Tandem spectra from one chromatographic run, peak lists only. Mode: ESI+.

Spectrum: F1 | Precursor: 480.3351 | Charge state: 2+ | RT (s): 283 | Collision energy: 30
# m/e  Abund (%)
67.2987  39
75.2947  35
83.6090  34
89.0602  70
136.9398  100
222.6217  35
227.7690  37
262.4253  39
428.9234  41
502.2826  47

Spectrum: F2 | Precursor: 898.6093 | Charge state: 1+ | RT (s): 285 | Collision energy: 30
# m/e  Abund (%)
67.9048  30
89.0603  100
92.0765  94
213.0935  32
213.1163  39
395.9273  34
440.1681  33
452.3801  33

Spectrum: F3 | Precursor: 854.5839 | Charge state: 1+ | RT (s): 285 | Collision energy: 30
# m/e  Abund (%)
71.0862  58
89.0604  83
130.0271  56
180.1851  58
290.0741  70
607.6647  100
632.3411  85

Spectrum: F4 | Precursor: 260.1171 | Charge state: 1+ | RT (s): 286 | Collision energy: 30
# m/e  Abund (%)
92.0787  5
98.9758  100
114.9831  8
116.9860  43
132.1383  16
134.9966  15
135.9569  5
140.0015  8
153.9667  7
158.0126  24
158.9725  15
160.0455  11
175.9850  8
176.0231  10
176.9831  26
177.0432  10
177.9807  6
194.9933  6

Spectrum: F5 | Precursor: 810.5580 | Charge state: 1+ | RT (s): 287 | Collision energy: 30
# m/e  Abund (%)
71.0861  39
89.0604  96
92.0752  100
133.0858  44
195.0694  38
432.6700  35
446.9085  37
643.0342  41

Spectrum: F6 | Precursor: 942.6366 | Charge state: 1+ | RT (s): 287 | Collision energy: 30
# m/e  Abund (%)
89.0605  100
120.8619  55
140.1537  54
164.0888  58
174.0319  55
216.1386  58
219.0794  60
257.7589  61
295.0149  68
776.4476  75
898.0734  78
923.7026  74

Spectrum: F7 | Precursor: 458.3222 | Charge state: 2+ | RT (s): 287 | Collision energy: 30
# m/e  Abund (%)
71.0864  67
74.9907  34
75.5887  39
82.2675  39
89.0605  100
133.0859  84
139.5081  44
158.2776  46
161.0364  42
168.5314  44
190.6913  44
201.8402  49
496.1807  42
500.8965  44
557.1605  44
829.2798  45
866.4429  54

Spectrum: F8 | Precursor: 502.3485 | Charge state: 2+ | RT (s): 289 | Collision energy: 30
# m/e  Abund (%)
87.0447  62
88.1128  62
90.0475  55
92.0786  78
102.1279  75
115.4913  54
133.0863  100
184.1557  56
245.2620  60
277.3768  56
306.3208  62
346.6070  61
555.4733  62
585.6389  60
698.9564  63

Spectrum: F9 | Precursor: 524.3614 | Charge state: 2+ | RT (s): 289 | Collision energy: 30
# m/e  Abund (%)
77.6603  70
79.0209  59
83.1295  66
89.0602  100
97.0935  66
217.1512  71
248.5355  69
477.5911  79
681.2275  92

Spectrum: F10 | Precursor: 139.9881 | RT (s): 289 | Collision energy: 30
# m/e  Abund (%)
55.0552  3
56.0504  17
57.0708  7
58.0660  100
59.0694  3
67.0550  2
70.0660  8
72.0816  37
73.0850  2
82.0658  2
83.0863  1
84.0815  24
86.0971  4
100.1126  2
113.0964  2
116.9722  3
124.1124  3
138.1275  3

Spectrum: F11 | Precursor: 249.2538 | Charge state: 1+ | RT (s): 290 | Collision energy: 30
# m/e  Abund (%)
72.0816  2
76.0763  1
86.0970  2
90.0917  1
118.1229  36
119.1262  2
132.1384  100
133.1419  7
146.1538  1

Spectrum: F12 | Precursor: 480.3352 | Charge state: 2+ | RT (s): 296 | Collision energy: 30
# m/e  Abund (%)
71.0864  54
84.7553  31
89.0602  100
105.8138  31
113.2153  34
113.5767  34
131.7650  37
133.0864  69
265.3697  31
280.0842  36
313.1591  32

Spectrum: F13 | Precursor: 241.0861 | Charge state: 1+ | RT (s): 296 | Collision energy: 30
# m/e  Abund (%)
59.0500  4
98.9758  100
102.1277  5
103.0759  11
114.9829  4
116.9723  7
116.9861  52
134.9966  15
140.0017  13
142.0349  6
158.0126  19
158.9728  13
160.0454  16
161.0658  4
175.9847  14
176.0231  6
176.9832  18
177.9809  7

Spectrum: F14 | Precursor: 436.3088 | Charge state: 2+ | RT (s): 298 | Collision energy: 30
# m/e  Abund (%)
65.1736  69
65.5791  72
70.3144  67
71.0864  81
89.0600  100
99.9590  77
102.1279  98
219.1714  75
265.7592  74
368.7942  85
477.5804  85
511.2607  87
566.4232  89
818.6910  93

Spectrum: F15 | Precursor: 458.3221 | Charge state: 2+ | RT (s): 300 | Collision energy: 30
# m/e  Abund (%)
75.6577  42
89.0603  100
100.6987  42
102.5794  49
113.3225  40
133.0862  69
190.2492  49
195.6623  49
218.7288  42
397.6884  47
727.3444  48
765.0255  54
795.6393  48
813.8644  49

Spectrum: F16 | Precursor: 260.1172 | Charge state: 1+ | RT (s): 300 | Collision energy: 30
# m/e  Abund (%)
92.0762  9
98.9758  100
114.9830  7
116.9862  49
132.1383  12
134.9967  12
135.9566  5
140.0021  9
153.9673  5
158.0126  21
158.9726  18
160.0451  14
175.9850  5
176.0234  9
176.9832  28
177.0438  13
177.9807  5
194.9938  6

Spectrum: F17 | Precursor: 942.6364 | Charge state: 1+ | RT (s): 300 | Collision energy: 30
# m/e  Abund (%)
89.0603  100
133.0855  64
187.0900  47
532.8920  40

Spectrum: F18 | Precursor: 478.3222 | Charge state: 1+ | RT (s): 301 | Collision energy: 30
# m/e  Abund (%)
52.9856  2
89.0604  7
96.0502  3
133.0856  3
136.9403  4
241.9801  3
242.9442  3
388.7780  3
389.0304  3
478.3218  100

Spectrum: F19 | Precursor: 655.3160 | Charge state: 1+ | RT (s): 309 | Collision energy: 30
# m/e  Abund (%)
83.0500  60
93.9914  25
181.0249  30
254.2171  31
280.7818  26
313.1195  69
345.1224  36
369.1803  33
420.2047  33
543.1878  100
599.2534  66
600.2554  50

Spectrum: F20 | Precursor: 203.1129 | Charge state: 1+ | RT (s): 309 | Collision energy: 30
# m/e  Abund (%)
57.0709  36
98.9758  54
114.9832  26
116.9862  24
118.9675  28
119.0190  18
133.9910  11
134.9967  7
135.9558  7
137.0296  11
141.1022  6
142.0351  8
149.0233  100
153.9670  14
158.9725  19
160.0458  15
176.9827  33
177.9801  36

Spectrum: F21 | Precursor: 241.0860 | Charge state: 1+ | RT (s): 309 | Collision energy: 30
# m/e  Abund (%)
59.0501  7
98.9758  100
102.1282  5
103.0753  5
116.9862  53
117.0227  7
119.0189  7
134.9963  13
140.0020  10
142.0351  7
157.9750  5
158.0126  21
158.9725  14
160.0454  13
175.9854  13
176.0228  5
176.9825  18
177.9804  9

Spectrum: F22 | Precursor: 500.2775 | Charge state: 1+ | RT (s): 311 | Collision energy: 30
# m/e  Abund (%)
59.0613  70
64.9356  38
89.0602  100
92.0784  52
355.0669  42

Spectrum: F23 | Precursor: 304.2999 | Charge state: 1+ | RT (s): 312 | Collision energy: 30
# m/e  Abund (%)
58.0661  19
91.0549  34
104.9925  12
128.9539  7
161.0015  7
212.2370  28
240.2310  9
304.2992  100

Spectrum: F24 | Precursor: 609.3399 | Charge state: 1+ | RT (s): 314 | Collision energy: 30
# m/e  Abund (%)
92.0790  4
150.0480  3
185.1524  3
290.8104  3
401.2885  3
437.9850  3
510.3756  3
609.3386  100

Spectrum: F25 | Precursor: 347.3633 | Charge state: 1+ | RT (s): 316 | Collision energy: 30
# m/e  Abund (%)
59.0613  20
118.1229  100
120.9957  8
150.1945  7
168.1960  8
230.2477  53
312.8950  8

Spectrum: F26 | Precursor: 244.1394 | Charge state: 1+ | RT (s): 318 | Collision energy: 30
# m/e  Abund (%)
98.9758  100
101.0092  35
101.9155  12
104.9927  12
116.9862  49
119.0191  92
137.0293  21
140.0014  13
142.0350  52
158.0126  20
159.9710  13
160.0455  49
161.0655  62
176.9825  18
177.9803  14
179.0765  28
242.1230  14

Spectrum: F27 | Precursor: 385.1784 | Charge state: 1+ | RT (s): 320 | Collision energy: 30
# m/e  Abund (%)
59.0613  55
88.9375  45
92.0749  57
92.0795  73
95.9642  47
126.0042  41
128.9545  50
137.0071  45
383.3301  100

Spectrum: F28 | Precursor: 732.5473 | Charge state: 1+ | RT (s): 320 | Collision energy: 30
# m/e  Abund (%)
89.0605  100
92.0750  55
92.0803  50
125.9363  32
133.0861  47
134.0724  29
164.9447  38
184.0739  64
353.3898  29
369.1384  31
519.1835  32

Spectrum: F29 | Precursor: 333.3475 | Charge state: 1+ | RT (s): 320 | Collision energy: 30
# m/e  Abund (%)
104.1075  60
223.2151  30
230.2479  100
231.2518  35
269.2672  75
303.2321  27

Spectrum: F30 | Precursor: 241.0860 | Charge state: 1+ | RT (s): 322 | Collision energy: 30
# m/e  Abund (%)
59.0500  6
95.0857  5
98.9758  100
103.0758  9
116.9862  49
117.0229  7
119.0194  6
134.9966  11
140.0020  12
157.9740  5
158.0124  18
158.9728  9
160.0453  16
175.9851  17
176.0234  4
176.9827  18
177.9811  6
178.0555  4

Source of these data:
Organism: Homo sapiens
Mass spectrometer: Thermo Q Exactive Orbitrap
This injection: material: cultured cells; strain: K562; genotype: IFITM3 overexpression; chromatography: Reversed phase; ACQUITY UPLC HSS T3 (150 x 2.1mm,1.8um); group: K562 Oe-IFITM3
Project: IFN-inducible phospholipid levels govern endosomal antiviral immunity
